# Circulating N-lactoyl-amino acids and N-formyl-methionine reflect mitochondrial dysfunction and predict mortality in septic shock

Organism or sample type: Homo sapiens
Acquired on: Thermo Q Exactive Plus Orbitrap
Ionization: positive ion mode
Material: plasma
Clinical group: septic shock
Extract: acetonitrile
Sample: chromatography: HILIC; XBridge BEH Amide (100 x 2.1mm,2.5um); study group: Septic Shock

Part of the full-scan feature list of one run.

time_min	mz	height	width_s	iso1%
4.25	341.180	1.7e5	5	-
4.25	131.278	1.6e5	6	-
4.25	234.024	1.4e5	5	-
4.25	117.114	1.3e5	18	-
4.25	630.348	1.3e5	9	-
4.25	161.092	1.0e5	6	-
4.25	191.081	9.5e4	9	-
4.25	82.945	8.7e4	11	-
4.25	75.031	8.5e4	8	-
4.25	304.212	8.1e4	18	-
4.25	153.090	8.0e4	7	-
4.25	395.195	8.0e4	21	-
4.25	572.270	7.1e4	6	-
4.25	677.367	6.5e4	5	-
4.25	305.182	6.3e4	6	-
4.25	642.384	6.2e4	6	-
4.25	136.062	6.0e4	26	-
4.25	113.071	5.9e4	22	-
4.25	577.225	5.7e4	5	-
4.25	89.035	5.5e4	25	-
4.25	73.028	5.3e4	7	-
4.25	517.142	5.1e4	6	-
4.25	266.106	4.9e4	7	-
4.25	111.092	4.6e4	24	-
4.25	117.066	4.6e4	18	-
4.27	273.048	9.8e5	6	8
4.27	314.181	8.9e5	6	14
4.27	232.030	4.1e5	4	-
4.27	366.187	4.0e5	5	-
4.27	319.136	3.6e5	5	-
4.27	297.154	2.6e5	6	-
4.27	402.285	2.5e5	7	25
4.27	440.228	2.0e5	7	-
4.27	103.050	1.7e5	6	-
4.27	184.064	1.7e5	6	-
4.27	159.076	1.3e5	8	-
4.27	286.115	1.2e5	7	-
4.27	190.107	1.1e5	8	-
4.27	235.093	9.9e4	6	-
4.27	206.046	7.7e4	8	-
